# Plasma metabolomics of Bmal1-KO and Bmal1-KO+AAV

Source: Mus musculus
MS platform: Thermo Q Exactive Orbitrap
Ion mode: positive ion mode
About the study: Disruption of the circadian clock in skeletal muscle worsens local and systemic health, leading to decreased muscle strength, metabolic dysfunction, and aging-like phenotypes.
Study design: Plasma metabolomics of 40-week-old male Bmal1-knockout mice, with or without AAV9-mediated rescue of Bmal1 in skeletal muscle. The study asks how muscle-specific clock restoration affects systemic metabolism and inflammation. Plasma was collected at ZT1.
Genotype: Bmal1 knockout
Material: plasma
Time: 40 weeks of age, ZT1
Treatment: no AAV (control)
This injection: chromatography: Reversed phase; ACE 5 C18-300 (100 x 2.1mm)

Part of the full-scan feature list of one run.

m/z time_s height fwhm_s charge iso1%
254.101 478 3.0e5 2 1 13
101.024 478 8.7e5 2 1 6
147.065 478 3.3e5 3 1 7
130.159 479 8.8e5 4 1 8
185.080 479 1.2e5 3 - -
244.036 479 2.4e5 3 1 12
206.081 479 2.0e5 2 1 13
208.060 481 2.7e5 2 1 12
189.148 482 2.2e5 11 1 12
122.547 482 3.9e5 1 - -
143.070 482 3.2e5 3 1 8
125.060 482 2.8e5 4 1 7
360.068 483 5.1e5 2 1 17
432.279 483 3.1e5 2 1 20
390.193 483 1.3e5 2 2 45
164.034 483 1.0e5 2 - -
229.100 483 2.0e5 2 - -
162.091 483 1.9e5 3 1 12
779.380 483 1.0e5 3 1 44
197.128 483 1.6e5 3 - -
116.071 483 1.6e5 31 - -
757.398 483 1.5e5 3 1 52
185.128 483 2.0e5 2 1 10
180.070 484 2.3e5 2 2 16
168.562 484 2.0e5 2 2 17
209.128 484 1.3e5 2 - -
197.100 484 1.6e5 2 - -
127.112 485 6.0e5 3 1 9
325.084 485 1.0e5 2 - -
407.191 485 4.7e5 3 1 21
100.033 485 1.1e5 142 - -
211.130 485 1.6e5 11 - -
173.153 486 1.1e5 4 - -
208.060 486 5.4e5 2 1 10
216.138 486 1.1e5 2 1 17
224.029 487 1.8e5 3 1 11
173.023 487 1.3e5 3 - -
327.139 487 1.1e5 2 - -
162.054 487 4.9e5 3 1 11
118.065 487 3.6e5 2 1 9
196.039 487 2.5e5 3 1 6
150.536 487 1.5e5 3 - -
225.109 487 1.5e5 2 - -
77.039 487 1.5e5 3 - -
155.012 487 1.3e5 3 - -
402.211 488 1.1e5 2 - -
142.547 488 1.3e5 3 - -
265.118 488 1.2e5 2 1 21
72.081 488 1.1e5 88 - -
226.143 489 3.0e5 2 1 14
263.102 489 2.6e5 2 1 15
227.127 489 1.3e5 3 - -
239.138 490 1.1e5 3 - -
134.027 490 7.8e5 3 1 4
224.040 490 7.7e5 3 1 8
246.022 490 2.3e5 3 1 8
476.306 490 2.1e5 2 1 23
172.096 490 7.0e5 2 1 9
265.154 490 2.0e5 2 1 17
377.144 491 3.8e5 2 1 21
122.547 491 2.6e5 1 - -
242.011 491 1.2e5 3 - -
275.105 493 2.2e5 4 1 13
264.053 493 1.9e5 3 1 12
269.008 493 1.5e5 3 - -
332.073 494 2.6e5 3 1 16
310.091 494 1.1e5 3 - -
149.023 494 3.5e5 11 1 10
174.112 495 4.3e5 3 1 8
128.107 495 3.8e5 3 1 8
318.190 495 1.5e5 2 1 19
156.102 495 1.3e5 3 - -
225.123 495 1.0e5 2 - -
263.138 495 2.6e5 3 1 17
245.185 495 2.2e5 2 - -
131.052 495 1.2e5 2 - -
304.132 495 1.8e5 3 1 15
257.980 496 3.3e5 4 1 10
179.118 496 1.3e5 2 - -
226.143 496 9.3e5 2 1 12
122.547 496 3.7e5 1 - -
334.016 496 2.0e5 3 1 17
249.102 496 1.8e5 2 1 20
292.989 496 1.8e5 3 1 12
311.000 496 1.4e5 3 - -
232.976 496 1.2e5 4 - -
274.003 496 1.1e5 3 - -
295.128 496 1.0e5 2 1 18
247.086 496 4.8e5 2 1 17
150.055 496 1.5e5 3 - -
310.154 496 1.2e5 3 1 25
261.086 496 1.1e5 2 1 21
264.105 496 1.0e5 3 - -
146.093 497 6.1e5 2 1 10
164.070 497 1.3e5 2 - -
144.080 497 7.4e5 2 1 12
362.083 497 3.6e5 2 1 16
171.138 497 3.4e5 4 1 10
520.332 497 1.4e5 2 1 25
306.136 498 1.7e5 3 1 16
219.112 499 1.2e5 2 - -
318.167 500 2.3e5 3 3 53
319.138 500 1.5e5 2 1 15
244.027 500 1.1e5 3 - -
107.086 501 1.3e5 4 - -
225.109 501 5.8e5 2 1 10
185.117 501 5.5e5 2 1 10
203.127 501 5.3e5 2 1 9
149.096 501 3.4e5 2 1 11
121.101 501 1.9e5 3 1 11
216.122 501 1.4e5 4 1 10
97.065 501 1.1e5 5 - -
246.169 501 6.0e5 3 1 10
276.126 501 1.4e5 2 - -
180.065 502 6.9e5 3 1 9
122.547 502 6.3e5 1 - -
211.143 502 3.8e5 2 1 12
135.117 502 1.1e5 5 - -
169.086 502 2.2e5 12 1 12
192.065 503 3.2e5 3 1 12
279.133 503 2.4e5 3 1 20
234.131 505 2.7e5 3 1 19
170.117 505 2.5e5 3 1 9
188.128 505 1.3e5 3 - -
156.102 506 9.2e5 3 1 8
196.094 506 5.0e5 3 1 9
86.097 506 3.3e5 3 1 6
354.193 507 2.3e5 3 3 50
202.144 507 1.5e5 2 - -
166.086 507 1.4e5 3 - -
122.547 508 6.4e5 1 - -
157.544 508 4.8e5 2 2 13
208.042 508 2.8e5 2 1 12
230.024 508 2.7e5 3 1 12
149.555 508 1.8e5 3 - -
91.054 508 9.0e5 3 1 8
176.070 508 5.6e5 2 1 11
146.036 508 5.6e5 3 - -
239.138 508 5.5e5 2 1 13
137.031 508 2.8e5 3 - -
232.037 508 2.2e5 2 1 11
120.081 508 1.6e5 3 - -
134.528 508 1.4e5 3 - -
213.054 508 1.3e5 2 2 26
373.148 508 1.3e5 3 1 20
238.044 508 1.4e5 3 - -
206.084 509 4.7e5 2 1 10
88.076 509 5.4e5 229 - -
122.547 509 4.7e5 1 - -
334.139 509 4.4e5 2 1 18
186.112 511 1.9e5 3 1 10
236.055 511 1.2e5 3 1 13
416.249 511 1.2e5 2 1 24
192.065 511 1.7e5 3 - -
497.133 511 5.4e5 3 1 26
204.123 512 4.5e5 3 1 10
158.117 512 1.7e5 3 - -
419.727 512 1.6e5 3 2 47
226.143 512 2.5e5 2 1 14
81.070 513 1.9e5 6 - -
412.208 513 1.0e5 8 1 21
127.112 513 7.7e5 3 1 9
374.893 514 6.8e5 4 3 63
127.075 514 2.1e5 101 - -
137.060 514 1.8e5 3 - -
155.070 514 1.4e5 3 - -
258.169 514 2.2e5 5 1 14
213.111 514 1.7e5 4 - -
194.115 514 1.4e5 11 - -
235.093 515 1.8e5 7 1 12
172.097 515 1.1e5 3 - -
153.091 515 2.4e5 59 - -
206.084 515 1.3e5 3 - -
172.133 515 1.3e5 11 - -
230.138 515 1.4e5 5 1 12
251.185 517 1.1e5 5 1 17
187.096 517 1.0e5 5 - -
273.166 517 1.2e5 5 1 14
204.123 517 8.1e5 3 1 10
158.117 517 1.8e5 3 - -
209.128 518 1.6e5 3 1 12
271.114 518 1.2e5 9 - -
146.060 518 3.4e5 3 1 10
174.055 518 3.2e5 3 1 12
214.047 518 1.8e5 2 1 12
145.122 518 2.0e5 8 1 10
156.042 520 4.9e5 13 - -
319.186 520 2.8e5 2 2 33
270.169 520 2.0e5 3 1 16
431.096 520 1.3e5 3 1 22
171.065 521 2.0e5 2 1 9
153.054 521 2.6e5 3 1 9
99.081 522 3.3e5 4 1 9
196.094 522 2.8e5 2 1 10
148.039 522 2.6e5 5 - -
88.040 522 9.1e5 2 1 3
132.029 522 8.2e5 2 1 4
160.024 522 4.9e5 2 1 6
76.040 522 3.5e5 3 - -
149.521 522 2.9e5 2 - -
